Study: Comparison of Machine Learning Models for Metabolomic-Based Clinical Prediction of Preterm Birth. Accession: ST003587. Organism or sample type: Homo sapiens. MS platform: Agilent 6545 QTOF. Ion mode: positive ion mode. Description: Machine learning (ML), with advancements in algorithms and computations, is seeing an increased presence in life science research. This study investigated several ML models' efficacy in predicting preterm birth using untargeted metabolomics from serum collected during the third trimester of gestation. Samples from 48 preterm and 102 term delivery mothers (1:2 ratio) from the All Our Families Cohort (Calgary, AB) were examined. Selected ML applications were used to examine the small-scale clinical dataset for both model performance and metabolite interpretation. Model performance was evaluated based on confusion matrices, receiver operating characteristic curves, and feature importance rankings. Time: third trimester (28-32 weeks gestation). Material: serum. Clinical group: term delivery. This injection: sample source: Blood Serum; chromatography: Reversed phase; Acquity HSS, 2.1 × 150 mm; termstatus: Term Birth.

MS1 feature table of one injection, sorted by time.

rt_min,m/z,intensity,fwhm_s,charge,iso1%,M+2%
11.63,701.453,5.7e2,17,-,-,-
11.64,509.356,6.2e2,11,-,-,-
11.65,511.835,1.1e3,13,2,44,-
11.66,331.222,5.8e2,4,-,-,-
11.66,425.213,1.5e3,4,-,-,-
11.66,508.855,1.0e3,12,-,-,-
11.68,228.232,9.1e2,4,-,-,-
11.70,311.218,1.1e3,4,-,-,-
11.70,517.366,6.1e2,5,-,-,-
11.71,105.953,8.7e2,88,-,-,-
11.72,549.337,1.2e3,4,1,34,-
11.73,473.343,7.4e2,4,-,-,-
11.74,516.351,1.1e3,4,-,-,-
11.75,584.380,1.4e3,13,2,65,-
11.76,429.317,1.1e3,4,1,29,-
11.76,679.440,6.2e2,14,-,-,-
11.76,297.239,2.4e3,4,1,15,-
11.76,581.902,8.4e2,12,-,-,-
11.77,385.291,1.3e3,4,1,27,-
11.77,315.228,3.9e3,4,1,17,-
11.77,341.265,1.8e3,3,1,18,-
11.78,489.822,6.8e2,12,-,-,-
11.79,199.169,2.1e3,4,1,16,-
11.79,111.116,1.7e3,4,-,-,-
11.79,332.278,1.5e3,5,-,-,-
11.79,489.320,1.5e3,12,1,20,-
11.80,481.348,8.3e2,4,-,-,-
11.80,486.842,6.0e2,13,-,-,-
11.84,465.353,1.2e3,4,-,-,-
11.84,336.309,9.1e2,4,-,-,-
11.84,359.150,6.7e2,4,-,-,-
11.84,313.234,1.6e3,4,-,-,-
11.85,425.361,6.3e2,4,-,-,-
11.88,657.427,6.5e2,16,-,-,-
11.90,559.889,6.5e2,13,2,90,-
11.91,146.980,3.4e3,88,-,-,-
11.92,562.367,1.3e3,13,2,56,-
11.92,781.469,6.4e2,3,-,-,-
11.92,347.194,9.4e2,2,-,-,-
11.93,279.231,1.2e3,4,-,-,-
11.93,609.395,8.2e2,3,1,44,-
11.93,709.411,1.0e3,4,1,41,-
11.93,531.364,6.7e2,4,-,-,-
11.93,329.244,6.0e2,5,-,-,-
11.94,466.533,1.4e3,8,1,39,-
11.94,473.285,1.2e3,4,-,-,-
11.94,391.175,8.6e2,3,-,-,-
11.95,496.362,7.6e2,4,-,-,-
11.95,707.489,7.2e2,7,1,44,-
11.96,467.307,7.0e2,11,-,-,-
11.98,355.280,1.3e3,10,-,-,-
11.98,103.955,1.9e3,88,-,-,-
11.99,467.371,8.3e2,5,1,39,-
11.99,374.301,6.5e2,6,-,-,-
11.99,444.330,9.9e2,4,1,41,-
11.99,658.507,6.7e2,8,-,-,-
12.00,421.254,1.2e3,5,1,31,-
12.02,540.533,2.8e3,7,1,33,-
12.02,635.414,7.0e2,17,2,80,-
12.02,512.428,1.1e3,8,-,-,-
12.03,311.254,1.9e3,28,1,20,-
12.03,619.437,1.8e3,7,1,33,-
12.03,614.481,8.6e2,8,-,-,-
12.03,498.376,6.5e2,3,-,-,-
12.04,509.379,2.5e3,3,1,24,-
12.04,531.365,1.5e3,2,-,-,-
12.04,663.463,1.2e3,7,-,-,-
12.04,751.458,9.0e2,3,1,41,-
12.04,477.353,5.7e2,5,-,-,-
12.04,475.301,1.6e3,3,1,35,-
12.04,511.335,1.1e3,3,1,29,-
12.05,432.330,1.4e3,3,1,42,-
12.05,226.951,1.2e3,4,-,-,-
12.05,415.303,1.2e3,3,-,-,-
12.05,557.378,9.9e2,4,-,-,-
12.05,513.352,9.9e2,4,-,-,-
12.05,463.337,9.6e2,4,-,-,-
12.05,527.255,8.4e2,2,-,-,-
12.05,485.319,7.8e2,4,1,37,-
12.05,90.976,7.1e2,4,-,-,-
12.05,533.379,2.2e3,5,1,36,-
12.05,491.368,1.5e3,4,1,28,-
12.05,487.338,1.5e3,4,1,32,-
12.05,461.322,1.4e3,5,1,29,-
12.05,326.161,9.4e2,4,-,-,-
12.06,537.338,1.8e3,4,1,31,-
12.06,140.068,8.4e2,7,-,-,-
12.07,575.411,2.2e3,7,1,28,17
12.07,795.484,1.4e3,4,1,45,-
12.07,555.363,7.7e2,4,-,-,-
12.07,505.347,5.8e2,6,-,-,-
12.07,507.363,1.5e3,6,1,32,-
12.07,485.110,1.4e3,3,1,39,25
12.07,570.455,9.5e2,8,-,-,-
12.08,560.404,6.3e2,9,-,-,-
12.08,475.337,1.3e3,7,1,31,-
12.10,531.382,2.6e3,7,1,35,-
12.10,526.429,1.0e3,8,1,28,-
12.11,530.367,2.4e3,4,-,-,-
12.11,487.358,2.1e3,7,-,-,-
12.13,540.354,7.1e2,18,2,69,-
12.13,412.319,5.8e2,209,-,-,-
12.14,443.332,1.8e3,7,-,-,-
12.17,124.087,1.3e3,25,-,-,-
12.17,399.306,1.0e3,8,-,-,-
12.19,518.341,7.3e2,13,2,48,-
12.19,613.401,7.2e2,10,2,52,-
12.19,378.356,5.8e2,7,-,-,-
12.21,441.199,7.2e2,5,-,-,-
12.22,329.246,4.1e3,4,1,19,-
12.22,373.210,2.8e3,5,1,23,-
12.23,333.275,8.7e2,5,-,-,-
12.24,509.379,2.1e3,4,1,29,-
12.24,563.353,1.1e3,5,-,-,-
12.25,123.091,1.4e3,147,-,-,-
12.25,516.369,5.7e2,17,-,-,-
12.27,352.177,4.0e3,5,1,21,37
12.27,311.150,1.5e3,5,-,-,-
12.27,461.321,9.7e2,4,1,37,-
12.28,481.348,6.5e2,3,-,-,-
12.29,535.395,1.4e3,4,1,32,-
12.29,313.146,6.7e2,5,-,-,-
12.30,380.314,1.0e3,4,1,39,-
12.31,520.579,7.7e2,12,1,44,-
12.32,490.352,2.3e3,4,-,-,-
12.32,186.980,1.7e3,13,-,-,-
12.32,467.275,5.9e2,5,-,-,-
12.33,100.956,8.9e2,15,-,-,-
12.33,115.963,7.4e2,11,-,-,-
12.33,111.020,7.2e2,15,-,-,-
12.34,832.576,1.3e3,3,1,44,-
12.36,489.353,3.0e3,6,-,-,-
12.36,487.337,1.6e3,5,1,34,-
12.36,513.352,1.2e3,4,-,-,-
12.36,451.301,1.1e3,3,-,-,-
12.36,511.335,7.2e2,3,-,-,-
12.36,467.371,6.6e2,7,-,-,-
12.37,305.246,4.4e3,3,1,18,-
12.37,349.210,1.6e3,3,1,23,-
12.37,557.378,1.4e3,4,-,-,-
12.37,515.368,1.0e3,13,-,-,-
12.37,539.368,1.0e3,5,1,34,-
12.37,508.579,7.0e2,10,1,51,-
12.37,535.395,2.7e3,5,-,-,-
12.37,365.160,8.9e2,4,-,-,-
12.37,541.384,8.3e2,5,1,34,-
12.37,417.197,7.0e2,4,-,-,-
12.38,140.067,1.2e3,4,-,-,-
12.38,485.321,1.1e3,4,1,31,-
12.39,429.153,9.7e2,6,-,-,-
12.40,536.398,7.1e2,6,-,-,-
12.42,737.442,1.2e3,3,1,40,-
12.42,317.246,1.0e3,4,-,-,-
12.43,380.314,2.9e3,3,1,24,-
12.43,143.959,2.4e3,14,-,-,-
12.43,760.518,6.1e2,3,-,-,-
12.44,98.961,2.5e3,17,-,-,-
12.44,521.308,1.3e3,4,-,-,-
12.44,381.203,9.4e2,5,-,-,-
12.44,99.968,1.0e3,14,-,-,-
12.44,544.384,1.0e3,3,1,45,-
12.44,85.941,6.3e2,4,-,-,-
12.45,139.987,9.8e2,6,-,-,-
12.45,140.995,9.4e2,5,-,-,-
12.45,637.303,8.1e2,4,1,36,-
12.45,654.330,7.1e2,3,-,-,-
12.45,126.967,6.9e2,14,-,-,-
12.45,114.956,6.0e2,15,-,-,-
12.46,145.954,9.4e2,7,-,-,-
12.47,548.393,1.9e3,3,1,32,-
12.48,727.273,3.9e3,3,1,33,-
12.48,451.301,1.9e3,3,1,28,-
12.48,340.164,1.0e3,8,-,-,-
12.48,435.270,9.0e2,4,-,-,-
12.48,140.068,1.7e3,6,-,-,-
12.48,343.221,1.1e3,4,-,-,-
12.48,547.299,6.5e2,2,-,-,-
12.49,507.364,2.7e3,3,1,24,-
12.49,581.377,1.5e3,5,1,38,-
12.49,529.346,1.2e3,4,1,35,-
12.49,577.404,1.0e3,4,1,37,-
12.49,568.564,8.1e2,9,-,-,-
12.49,501.352,6.2e2,5,-,-,-
12.49,441.295,6.2e2,6,-,-,-
12.50,511.335,2.8e3,5,1,30,-
12.50,633.468,2.7e3,4,1,38,-
12.50,533.379,2.5e3,4,1,30,-
12.50,461.322,2.2e3,3,1,27,-
12.50,437.192,1.4e3,8,1,24,-
12.50,405.153,1.4e3,8,1,24,49
12.50,507.303,1.3e3,4,1,32,-
12.50,483.303,7.9e2,4,-,-,-
12.50,341.159,7.0e2,8,-,-,-
12.50,467.308,6.9e2,4,-,-,-
12.50,353.265,6.7e2,3,-,-,-
12.50,515.368,2.8e3,4,1,32,-
12.50,338.169,2.6e3,7,-,-,-
12.50,491.368,1.8e3,4,1,28,-
12.50,281.247,1.6e3,4,1,23,-
12.50,475.338,1.5e3,3,1,25,-
12.50,539.367,1.4e3,5,1,29,-
12.50,517.384,1.4e3,6,1,30,-
12.50,579.360,1.1e3,5,1,42,-
12.50,537.350,1.0e3,4,1,31,-
12.50,707.374,9.3e2,4,1,38,-
12.50,393.197,8.7e2,3,-,-,-
12.50,631.451,8.0e2,6,1,40,-
12.50,425.135,7.9e2,3,-,-,-
12.50,629.436,7.8e2,4,-,-,-
12.50,585.408,7.5e2,4,-,-,-
12.50,303.228,6.2e2,2,-,-,-
12.50,575.389,6.1e2,5,-,-,-
12.50,655.451,5.9e2,3,-,-,-
12.51,90.976,1.1e3,5,-,-,-
12.51,325.210,9.7e2,4,-,-,-
12.51,555.362,9.1e2,4,-,-,-
12.51,263.236,6.6e2,4,-,-,-
12.51,491.310,6.1e2,5,-,-,-
12.51,465.351,5.8e2,8,-,-,-
12.51,541.384,1.7e3,5,1,33,-
12.51,499.335,8.5e2,7,-,-,-
12.52,583.392,2.0e3,5,1,31,-
12.52,553.344,1.4e3,3,1,28,-
12.52,303.153,1.0e3,5,-,-,-
12.52,615.457,9.2e2,5,1,45,-
12.52,635.483,2.2e3,4,1,34,-
12.52,640.344,1.4e3,3,1,35,-
12.53,532.455,8.5e2,3,-,-,-
12.53,657.465,5.9e2,4,-,-,-
12.53,533.317,5.8e2,5,-,-,-
12.54,486.413,6.6e2,9,-,-,-
12.55,512.429,7.2e2,20,-,-,-
12.55,577.369,8.0e2,3,-,-,-
12.57,381.202,7.0e2,4,-,-,-
12.58,477.353,2.3e3,4,1,30,-
12.58,510.413,1.3e3,4,1,30,-
12.58,500.429,7.7e2,3,-,-,-
12.60,69.994,6.7e2,9,-,-,-
12.61,139.987,8.2e2,10,-,-,-
12.62,114.956,6.1e2,14,-,-,-
12.62,558.470,6.8e2,5,-,-,-
12.63,98.961,2.4e3,10,-,-,-
12.63,145.954,9.7e2,21,-,-,-
12.64,243.883,8.0e2,9,-,-,-
12.64,548.611,6.6e2,12,-,-,-
12.65,99.968,1.2e3,10,-,-,-
12.66,284.910,6.7e2,9,-,-,-
12.67,186.980,1.7e3,11,-,-,-
12.68,457.291,6.7e2,5,-,-,-
12.71,536.611,6.1e2,12,-,-,-
12.73,510.413,6.7e2,3,-,-,-
12.74,487.338,2.4e3,3,1,31,-
12.74,541.384,1.2e3,6,1,30,-
12.74,502.351,7.1e2,4,-,-,-
12.74,307.262,5.7e2,3,-,-,-
12.74,363.181,3.8e3,3,1,19,35
12.75,584.486,1.4e3,6,1,37,-
12.75,463.337,6.2e2,5,-,-,-
12.76,574.409,1.2e3,3,1,31,-
12.77,409.327,1.4e3,3,1,20,-
12.78,558.398,3.2e3,3,1,39,9
12.78,535.323,3.0e3,3,1,29,-
12.78,491.309,8.1e2,4,-,-,-
12.85,502.387,2.4e3,3,1,31,-
12.85,479.311,7.8e2,4,1,37,-
12.91,521.418,3.6e3,6,1,30,-
12.95,582.205,6.2e2,2,-,-,-
12.96,539.428,1.1e3,7,-,-,-
12.97,591.385,3.3e3,4,1,26,-
12.97,646.388,5.7e2,7,-,-,-
12.97,605.375,2.5e3,3,1,26,-
12.97,543.399,1.8e3,6,-,-,-
12.97,614.449,8.2e2,7,-,-,-
12.97,487.337,6.4e2,6,-,-,-
12.98,559.394,4.1e3,4,1,27,-
12.98,635.483,1.4e3,6,1,35,-
12.98,557.378,9.9e2,6,-,-,-
12.98,519.400,7.6e2,7,-,-,-
12.98,541.384,3.3e3,5,1,40,-
12.98,655.449,6.6e2,6,1,38,-
12.98,463.337,6.3e2,6,-,-,-
12.98,635.423,5.8e2,6,-,-,-
12.99,586.502,2.8e3,5,1,29,-
12.99,511.335,2.6e3,5,1,31,-
12.99,90.976,1.6e3,5,-,-,-
12.99,581.376,8.2e2,5,1,38,-
12.99,519.306,8.2e2,4,-,-,-
12.99,633.468,1.9e3,6,1,35,-
12.99,491.308,8.5e2,5,-,-,-
12.99,675.377,8.4e2,4,1,34,-
12.99,613.367,5.9e2,6,-,-,-
13.00,493.325,2.1e3,6,1,28,-
13.00,537.350,2.1e3,5,1,26,-
13.00,107.967,9.1e2,28,-,-,-
13.00,565.381,8.5e2,6,-,-,-
13.00,449.140,6.8e2,6,-,-,-
13.00,401.134,6.4e2,4,-,-,-
13.00,544.403,6.2e2,6,-,-,-
13.00,539.367,1.7e3,6,-,-,-
13.01,158.964,1.6e3,8,-,-,-
13.02,243.941,8.9e2,28,-,-,-
13.02,631.452,8.9e2,6,1,40,-
13.02,533.379,7.6e2,5,1,36,-
13.02,561.349,5.8e2,6,-,-,-
13.02,226.951,2.4e3,7,-,-,-
13.02,613.441,1.8e3,7,-,-,-
13.02,517.383,1.8e3,5,1,30,-
13.02,469.325,7.3e2,6,-,-,-
13.03,535.395,1.4e3,6,-,-,-
13.04,437.192,1.3e3,17,1,27,-
13.05,395.219,3.5e3,9,1,19,36
13.05,619.428,7.0e2,3,-,-,-
13.05,597.447,6.7e2,5,-,-,-
13.06,406.327,3.3e3,8,-,-,-
13.08,186.980,6.9e2,5,-,-,-
13.08,103.955,1.1e3,4,-,-,-
13.08,98.961,7.4e2,5,-,-,-
13.08,407.331,6.5e2,8,-,-,-
13.09,514.445,2.9e3,4,1,28,-
13.09,146.980,2.2e3,4,-,-,-
13.09,184.985,1.5e3,4,-,-,-
13.09,469.387,1.1e3,4,1,31,-
13.09,143.959,6.9e2,6,-,-,-
13.12,535.333,2.0e3,5,1,31,-
13.12,511.335,1.4e3,5,1,25,-
13.12,565.381,9.0e2,6,-,-,-
13.12,637.498,8.0e2,3,-,-,-
13.12,537.350,7.9e2,7,-,-,-
13.12,661.436,5.8e2,5,-,-,-
13.13,639.455,4.0e3,5,1,33,-
13.13,493.325,1.5e3,5,1,31,-
13.13,457.325,1.0e3,5,-,-,-
13.13,567.398,8.9e2,6,1,39,-
13.13,542.388,7.7e2,5,-,-,-
13.13,635.423,7.0e2,6,-,-,-
13.13,613.441,2.2e3,6,1,35,-
13.13,90.976,1.2e3,6,-,-,-
13.13,631.453,1.0e3,5,1,37,-
13.13,469.324,7.3e2,5,-,-,-
13.14,637.439,2.9e3,6,1,34,-
13.14,543.400,1.9e3,7,1,32,-
13.14,559.394,1.1e3,6,1,33,-
13.14,579.359,1.1e3,4,-,-,-
13.14,427.151,6.3e2,3,-,-,-
13.14,611.424,2.6e3,5,1,30,-
13.14,515.368,1.9e3,8,-,-,-
13.14,140.067,1.4e3,7,-,-,-
13.14,485.356,8.9e2,4,-,-,-
13.15,463.374,3.9e3,3,1,26,-
13.15,541.384,3.1e3,4,-,-,-
13.15,633.468,2.1e3,6,-,-,-
13.15,675.377,7.6e2,5,-,-,-
13.15,577.480,7.2e2,8,-,-,-
13.15,635.482,1.2e3,6,1,31,-
13.15,545.415,1.2e3,6,-,-,-
13.15,558.471,1.1e3,4,1,35,-
13.15,465.388,8.0e2,3,-,-,-
13.15,281.247,7.1e2,5,-,-,-
13.15,487.371,6.9e2,3,-,-,-
13.15,463.336,6.5e2,5,-,-,-
13.16,495.340,8.2e2,6,-,-,-
13.16,519.340,6.5e2,6,-,-,-
13.16,561.410,3.6e3,6,1,29,-
13.17,583.392,1.0e3,6,1,43,-
13.17,423.343,8.8e2,4,-,-,-
13.18,634.471,7.5e2,6,-,-,-
13.18,655.449,5.9e2,6,1,53,-
13.19,539.366,2.4e3,7,1,30,-
13.20,380.208,4.2e3,10,-,-,-
13.20,407.168,6.5e2,10,-,-,-
13.21,382.203,1.4e3,10,1,32,-
13.21,339.181,1.4e3,10,-,-,-
13.21,381.211,8.6e2,10,-,-,-
13.22,578.403,6.3e2,4,-,-,-
13.23,495.402,6.7e2,7,-,-,-
13.24,540.460,1.2e3,5,1,32,-
13.30,640.547,6.7e2,7,-,-,-
13.32,365.196,6.6e2,4,-,-,-
13.33,616.461,1.2e3,7,-,-,-
13.34,638.533,1.2e3,7,-,-,-
13.35,409.234,6.8e2,5,-,-,-
13.42,563.426,4.0e3,5,-,-,-
13.42,586.501,7.8e2,6,1,58,-
13.50,409.234,1.8e3,3,1,23,35
13.56,515.369,7.7e2,4,-,-,-
13.64,146.980,3.7e3,89,-,-,-
13.71,483.306,9.6e2,4,1,29,-
13.75,286.905,6.3e2,33,-,-,-
13.84,591.457,6.5e2,15,-,-,-
13.85,103.955,2.0e3,91,-,-,-
13.92,245.879,8.0e2,33,-,-,-
14.01,284.910,1.5e3,35,-,-,-
14.03,243.884,2.2e3,34,-,-,-
14.06,105.954,9.2e2,87,-,-,-
14.10,494.564,1.1e3,79,-,-,-
14.11,639.455,4.3e3,3,1,30,9
14.11,541.382,1.4e3,3,1,30,-
14.11,661.437,7.4e2,5,-,-,-
14.11,199.169,7.0e2,5,-,-,-
14.11,595.491,1.3e3,6,1,42,-
